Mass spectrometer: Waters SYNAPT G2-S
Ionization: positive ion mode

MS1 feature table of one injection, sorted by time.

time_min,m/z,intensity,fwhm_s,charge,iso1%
5.65,339.368,4.0e2,10,-,-
5.68,295.125,4.1e2,10,-,-
5.68,194.150,3.2e2,19,-,-
5.68,474.456,2.4e2,44,-,-
5.70,512.404,2.4e2,31,-,-
5.71,472.444,3.5e2,11,-,-
5.71,552.623,2.2e2,12,-,-
5.73,341.012,3.8e2,22,-,-
5.75,801.235,4.7e2,30,-,-
5.75,366.400,2.5e2,13,-,-
5.76,226.177,2.7e2,8,-,-
5.78,230.136,2.9e2,31,-,-
5.80,612.177,3.8e2,9,-,-
5.80,707.116,2.8e2,13,-,-
5.82,762.195,5.2e2,12,-,-
5.82,780.128,3.2e2,7,-,-
5.82,800.239,2.9e2,8,-,-
5.82,415.144,2.8e2,39,-,-
5.83,688.185,5.0e2,21,-,-
5.87,528.501,2.3e2,9,-,-
5.88,706.119,3.1e2,8,-,-
5.92,779.146,2.8e2,15,-,-
5.92,242.281,2.2e2,13,-,-
5.95,688.190,5.1e2,23,-,-
5.95,208.092,2.5e2,8,-,-
5.95,429.310,2.5e2,4,-,-
5.95,350.105,2.5e2,8,-,-
5.95,529.512,2.2e2,8,-,-
5.96,162.109,3.5e2,16,-,-
5.96,154.084,3.4e2,68,-,-
5.96,186.071,3.3e2,8,-,-
5.96,355.361,2.8e2,19,-,-
5.96,389.391,2.6e2,23,-,-
5.96,282.089,2.4e2,10,-,-
5.96,181.167,2.3e2,18,-,-
5.96,488.196,2.3e2,9,-,-
5.96,474.459,2.2e2,40,-,-
5.98,149.024,5.0e2,27,-,-
5.98,306.301,3.9e2,21,-,-
5.98,194.075,3.7e2,21,-,-
5.98,556.432,2.9e2,9,-,-
5.98,393.240,2.9e2,27,-,-
5.98,403.091,2.6e2,6,-,-
5.98,522.584,2.3e2,25,-,-
5.98,224.124,2.3e2,17,-,-
5.98,488.499,2.3e2,32,-,-
6.00,226.176,3.9e2,27,-,-
6.00,792.658,2.9e2,11,-,-
6.00,330.091,2.8e2,17,-,-
6.00,408.174,2.7e2,14,-,-
6.00,312.356,2.5e2,25,-,-
6.00,612.180,2.3e2,6,-,-
6.02,334.133,3.4e2,20,-,-
6.02,376.351,3.2e2,22,-,-
6.02,402.094,3.2e2,11,-,-
6.02,401.112,2.7e2,7,-,-
6.02,209.168,2.7e2,11,-,-
6.02,337.137,2.4e2,20,-,-
6.02,353.212,2.2e2,14,-,-
6.03,160.899,5.2e2,15,-,-
6.03,312.150,4.6e2,11,-,-
6.03,516.531,3.8e2,42,-,-
6.03,302.099,3.3e2,24,-,-
6.03,129.100,2.5e2,22,-,-
6.03,322.341,2.4e2,22,-,-
6.05,269.299,4.7e2,15,-,-
6.05,801.228,4.5e2,23,1,66
6.05,460.471,3.5e2,41,-,-
6.05,230.137,2.9e2,20,-,-
6.05,376.092,2.7e2,27,-,-
6.05,374.334,2.3e2,20,-,-
6.05,360.080,2.3e2,11,-,-
6.07,350.106,2.7e2,15,-,-
6.07,286.306,2.3e2,22,-,-
6.08,171.147,3.8e2,17,-,-
6.08,287.087,3.7e2,20,-,-
6.08,341.012,3.5e2,50,-,-
6.08,276.103,3.3e2,6,-,-
6.08,185.077,3.2e2,6,-,-
6.08,473.128,3.1e2,18,-,-
6.08,228.101,2.9e2,7,-,-
6.08,429.311,2.6e2,15,-,-
6.08,360.121,2.4e2,22,-,-
6.08,186.055,2.4e2,29,-,-
6.08,338.157,2.2e2,12,-,-
6.10,365.101,2.6e2,11,-,-
6.10,345.149,2.4e2,16,-,-
6.10,800.243,2.3e2,10,3,80
6.12,402.402,3.9e2,20,-,-
6.12,506.268,3.2e2,32,-,-
6.12,432.171,2.8e2,17,-,-
6.12,224.090,2.3e2,16,-,-
6.12,173.126,2.3e2,14,-,-
6.14,355.061,4.9e2,18,-,-
6.14,247.162,3.0e2,30,-,-
6.15,236.144,3.7e2,44,-,-
6.15,414.161,3.0e2,31,-,-
6.15,422.187,2.9e2,17,-,-
6.15,792.655,2.5e2,10,-,-
6.17,424.192,3.5e2,17,-,-
6.17,763.209,3.3e2,28,1,62
6.17,332.182,2.8e2,46,-,-
6.17,389.389,2.7e2,35,-,-
6.17,385.285,2.3e2,23,-,-
6.19,226.103,5.4e2,7,-,-
6.19,551.624,5.1e2,13,-,-
6.19,764.628,4.2e2,8,-,-
6.19,332.300,2.8e2,13,-,-
6.19,687.550,2.7e2,11,-,-
6.19,738.608,2.4e2,19,-,-
6.19,512.406,2.3e2,25,-,-
6.19,272.089,2.3e2,12,-,-
6.22,324.179,4.4e2,15,-,-
6.22,278.096,3.4e2,7,-,-
6.22,502.488,2.4e2,30,-,-
6.23,837.225,4.2e2,39,-,-
6.23,311.164,2.8e2,21,-,-
6.23,319.125,2.8e2,33,-,-
6.25,781.138,3.4e2,22,1,68
6.25,418.234,2.5e2,15,-,-
6.25,118.084,2.2e2,38,-,-
6.27,705.118,3.6e2,34,-,-
6.28,500.474,2.5e2,18,-,-
6.32,799.240,5.4e2,11,-,-
6.32,681.576,2.9e2,6,-,-
6.32,376.095,2.8e2,15,-,-
6.32,542.553,2.7e2,24,-,-
6.32,503.102,2.4e2,12,-,-
6.34,528.500,2.8e2,11,-,-
6.35,551.619,4.8e2,12,-,-
6.35,381.071,3.2e2,5,-,-
6.35,689.192,2.8e2,7,-,-
6.35,522.589,2.7e2,24,-,-
6.37,339.221,3.4e2,9,-,-
6.37,763.202,3.2e2,17,-,-
6.37,173.077,2.4e2,20,-,-
6.39,315.084,4.0e2,11,-,-
6.39,162.109,3.2e2,12,-,-
6.39,365.098,3.1e2,14,-,-
6.42,423.194,4.7e2,13,-,-
6.44,530.519,3.7e2,15,-,-
6.44,800.225,3.4e2,13,-,-
6.44,598.309,2.9e2,13,-,-
6.46,613.165,4.0e2,9,-,-
6.46,176.872,3.4e2,13,-,-
6.46,781.141,2.8e2,7,-,-
6.48,334.131,2.3e2,12,-,-
6.50,468.381,2.3e2,27,-,-
6.52,300.210,2.8e2,16,-,-
6.52,253.115,2.4e2,9,-,-
6.54,315.078,4.4e2,6,-,-
6.55,429.080,2.6e2,17,-,-
6.57,688.193,4.1e2,9,-,-
6.60,280.114,2.6e2,8,-,-
6.60,332.302,2.5e2,8,-,-
6.62,186.102,2.8e2,8,-,-
6.62,432.168,2.6e2,10,-,-
6.69,355.068,2.6e2,8,-,-
6.69,763.207,2.4e2,4,-,-
6.71,538.153,3.0e2,14,-,-
6.72,474.458,3.3e2,26,-,-
6.75,194.115,3.9e2,11,-,-
6.75,420.233,3.2e2,22,-,-
6.75,780.142,3.1e2,18,-,-
6.75,341.015,2.6e2,9,-,-
6.75,377.092,2.4e2,24,-,-
6.77,269.298,4.1e2,30,-,-
6.77,765.631,3.5e2,21,-,-
6.77,570.585,3.4e2,21,-,-
6.77,408.172,3.2e2,19,-,-
6.77,360.116,2.5e2,10,-,-
6.77,322.341,2.3e2,7,-,-
6.77,528.188,2.2e2,19,-,-
6.79,393.241,3.4e2,25,-,-
6.79,326.223,3.2e2,19,-,-
6.79,407.330,3.0e2,28,-,-
6.79,332.110,3.0e2,16,-,-
6.79,318.071,2.6e2,14,-,-
6.79,422.187,2.6e2,9,-,-
6.80,651.553,5.2e2,13,-,-
6.80,506.269,4.1e2,15,-,-
6.80,390.161,2.7e2,17,-,-
6.80,194.153,2.5e2,12,-,-
6.80,124.963,2.3e2,32,-,-
6.82,312.150,4.2e2,13,-,-
6.82,471.174,2.7e2,14,-,-
6.82,324.140,2.5e2,19,-,-
6.82,310.195,2.3e2,11,-,-
6.84,226.176,5.2e2,21,-,-
6.84,792.655,4.2e2,13,-,-
6.84,414.158,4.1e2,19,-,-
6.84,365.102,3.6e2,16,-,-
6.84,346.339,3.2e2,6,-,-
6.84,537.157,3.0e2,16,-,-
6.84,556.430,2.8e2,15,-,-
6.84,328.349,2.6e2,12,-,-
6.84,181.167,2.4e2,37,-,-
6.84,667.577,2.3e2,13,-,-
6.86,355.361,5.1e2,14,-,-
6.86,401.113,5.0e2,18,-,-
6.86,331.055,4.9e2,20,-,-
6.86,801.232,4.4e2,14,-,-
6.86,302.100,4.3e2,9,-,-
6.86,500.472,4.0e2,18,-,-
6.86,814.586,3.5e2,15,-,-
6.86,322.162,3.2e2,7,-,-
6.86,334.131,3.0e2,24,-,-
6.86,311.165,2.9e2,10,-,-
6.86,118.084,2.7e2,29,-,-
6.86,457.151,2.5e2,25,-,-
6.86,429.082,2.5e2,51,-,-
6.86,708.584,2.4e2,10,-,-
6.87,226.103,4.8e2,19,-,-
6.87,258.272,4.3e2,7,-,-
6.87,570.591,4.3e2,7,-,-
6.87,304.056,3.8e2,15,-,-
6.87,194.150,3.8e2,17,-,-
6.87,651.562,3.5e2,22,-,-
6.87,224.088,3.0e2,24,-,-
6.87,652.557,2.6e2,28,-,-
6.87,272.089,2.4e2,14,-,-
6.87,350.193,2.4e2,8,-,-
6.87,363.366,2.3e2,21,-,-
6.89,212.234,5.0e2,28,-,-
6.89,360.120,4.1e2,19,-,-
6.89,738.614,3.5e2,6,-,-
6.89,266.115,2.8e2,14,-,-
6.89,409.174,2.5e2,22,-,-
6.89,403.094,2.4e2,18,-,-
6.89,557.211,2.4e2,14,-,-
6.91,551.621,5.2e2,34,-,-
6.91,399.244,5.1e2,28,-,-
6.91,279.091,5.0e2,7,-,-
6.91,414.163,4.2e2,28,-,-
6.91,111.090,4.2e2,22,-,-
6.91,837.226,2.8e2,16,-,-
6.91,322.339,2.3e2,10,-,-
6.92,287.087,5.5e2,18,-,-
6.92,799.225,4.7e2,21,-,-
6.92,346.304,4.6e2,6,-,-
6.92,346.125,3.6e2,39,-,-
6.92,305.039,3.4e2,13,-,-
6.92,473.125,3.4e2,21,-,-
6.92,330.092,3.3e2,20,-,-
6.92,253.114,3.2e2,14,-,-
6.92,365.097,3.1e2,13,-,-
6.92,129.100,3.0e2,10,-,-
6.92,340.371,2.5e2,20,-,-
6.92,261.126,2.4e2,16,-,-
6.94,258.275,5.0e2,25,-,-
6.94,401.117,4.0e2,9,-,-
6.94,332.303,3.4e2,14,-,-
6.94,600.454,2.9e2,22,-,-
6.94,240.227,2.8e2,23,-,-
6.94,432.172,2.6e2,16,-,-
6.94,488.500,2.4e2,17,-,-
6.94,472.442,2.3e2,23,-,-
6.96,682.567,4.0e2,22,-,-
6.96,338.156,3.5e2,16,-,-
6.96,373.136,3.2e2,12,-,-
6.96,304.079,3.0e2,7,-,-
6.96,180.099,3.0e2,13,-,-
6.96,739.611,2.5e2,8,-,-
6.96,544.162,2.5e2,22,-,-
6.96,261.074,2.5e2,7,-,-
6.96,295.168,2.3e2,25,-,-
6.98,374.335,3.4e2,6,-,-
6.98,707.582,3.4e2,16,-,-
6.98,402.398,2.9e2,9,-,-
6.98,247.162,2.6e2,33,-,-
6.99,152.069,3.7e2,24,-,-
6.99,217.100,3.7e2,23,-,-
6.99,542.556,2.7e2,25,-,-
6.99,468.380,2.6e2,26,-,-
6.99,403.141,2.5e2,18,-,-
6.99,308.181,2.4e2,6,-,-
6.99,360.079,2.4e2,25,-,-
6.99,630.271,2.4e2,17,-,-
7.06,322.161,3.0e2,6,-,-
7.06,424.191,2.4e2,9,-,-
7.06,800.573,2.2e2,17,-,-
7.07,460.465,2.5e2,26,-,-
7.07,538.157,2.3e2,7,-,-
7.11,169.132,2.9e2,6,-,-
7.14,399.241,3.6e2,9,-,-
7.14,346.340,3.0e2,13,-,-
7.14,600.453,2.5e2,11,-,-
7.16,651.547,3.4e2,15,-,-
7.16,693.596,2.9e2,12,-,-
7.21,764.633,5.2e2,9,-,-
7.21,276.101,2.6e2,31,-,-
7.21,669.342,2.4e2,44,-,-
7.23,580.287,3.0e2,12,-,-
7.23,536.160,2.7e2,6,-,-
7.24,707.580,3.0e2,7,-,-
7.26,338.158,2.3e2,14,-,-
7.26,502.487,2.3e2,21,-,-
7.29,414.161,4.1e2,5,-,-
7.29,346.122,2.9e2,14,-,-
7.29,528.502,2.4e2,44,-,-
7.29,312.356,2.4e2,13,-,-
7.29,413.258,2.4e2,11,-,-
7.29,638.289,2.2e2,16,-,-
7.31,393.240,2.3e2,14,-,-
7.32,556.433,3.0e2,32,-,-
7.32,432.172,2.6e2,14,-,-
7.39,691.595,2.4e2,12,-,-
7.41,422.187,3.3e2,19,-,-
7.41,209.169,2.3e2,4,-,-
7.41,739.616,2.2e2,31,-,-
7.43,682.567,3.4e2,10,-,-
7.43,522.588,2.3e2,6,-,-
7.50,376.349,3.0e2,40,-,-
7.50,366.402,2.3e2,19,-,-
7.51,230.136,2.7e2,12,-,-
7.51,422.463,2.5e2,9,-,-
7.51,282.088,2.2e2,14,-,-
7.53,689.187,2.5e2,22,-,-
7.53,395.159,2.3e2,14,-,-
7.56,765.634,4.9e2,10,-,-
7.56,360.119,4.4e2,12,-,-
7.56,506.268,4.2e2,18,-,-
7.56,763.197,3.0e2,16,1,41
7.56,482.396,2.3e2,61,-,-
7.58,688.194,3.0e2,6,-,-
7.58,324.139,2.6e2,9,-,-
7.58,253.114,2.5e2,31,-,-
7.58,312.356,2.2e2,29,-,-
7.59,401.208,4.7e2,11,-,-
7.59,738.613,3.9e2,13,-,-
7.59,516.532,3.9e2,27,-,-
7.59,152.069,3.6e2,16,-,-
7.59,600.453,2.6e2,8,-,-
7.61,181.167,3.2e2,13,-,-
7.61,408.174,2.9e2,11,-,-
7.63,331.054,3.6e2,22,-,-
7.63,355.361,2.9e2,21,-,-
7.63,316.084,2.7e2,8,-,-
7.63,338.157,2.5e2,16,-,-
7.63,361.121,2.4e2,12,-,-
7.64,551.620,3.9e2,55,-,-
7.64,324.180,3.0e2,14,-,-
7.64,644.481,2.8e2,15,-,-
7.64,530.522,2.6e2,23,-,-
7.64,275.089,2.6e2,16,-,-
7.64,377.092,2.3e2,16,-,-
7.64,332.300,2.2e2,26,-,-
7.64,360.080,2.2e2,20,-,-
7.64,695.621,2.2e2,22,-,-
7.66,738.604,4.2e2,14,-,-
7.66,266.114,3.1e2,21,-,-
7.68,556.434,2.9e2,4,-,-
7.68,344.107,2.6e2,18,-,-
7.70,439.164,4.1e2,26,-,-
7.70,393.241,3.2e2,22,-,-
7.70,322.162,2.7e2,33,-,-
7.70,762.189,2.6e2,7,-,-
7.70,429.080,2.5e2,29,-,-
7.70,752.631,2.4e2,7,-,-
7.70,176.872,2.4e2,63,-,-
7.70,570.446,2.3e2,25,-,-
7.71,707.577,3.1e2,26,-,-
7.71,472.441,2.7e2,16,-,-
7.71,474.460,2.4e2,8,-,-
7.71,387.118,2.4e2,12,-,-
7.73,361.120,3.0e2,8,-,-
7.73,457.152,2.4e2,17,-,-
7.73,488.501,2.4e2,55,-,-
7.73,526.420,2.4e2,16,-,-
7.73,424.193,2.2e2,22,-,-
7.75,278.097,4.5e2,10,-,-
7.75,269.298,4.1e2,16,-,-
7.75,341.011,3.8e2,25,-,-
7.75,376.092,3.4e2,15,-,-
7.75,615.390,2.9e2,16,-,-
7.75,401.205,2.4e2,17,-,-
7.75,319.126,2.4e2,8,-,-
7.76,287.086,3.9e2,28,-,-
7.76,778.637,3.3e2,13,-,-
7.76,334.133,3.1e2,11,-,-
7.76,556.426,2.3e2,7,-,-
7.78,330.090,3.6e2,11,-,-
7.78,363.364,2.8e2,6,-,-
7.78,479.206,2.4e2,20,-,-
7.78,371.116,2.3e2,11,-,-
7.80,324.142,3.3e2,19,-,-
7.80,332.182,3.3e2,26,-,-
7.80,682.562,3.0e2,18,-,-
7.83,836.205,2.7e2,7,-,-
7.83,305.149,2.5e2,14,-,-
7.83,300.107,2.4e2,17,-,-
7.84,304.056,3.9e2,41,-,-
7.86,705.599,3.0e2,14,-,-
7.86,173.077,2.6e2,39,-,-
7.86,501.189,2.3e2,23,-,-
7.88,814.587,3.2e2,21,-,-
7.90,346.125,3.6e2,30,-,-
7.90,103.954,2.6e2,13,-,-
7.91,740.377,2.7e2,13,-,-
7.91,300.211,2.3e2,10,-,-
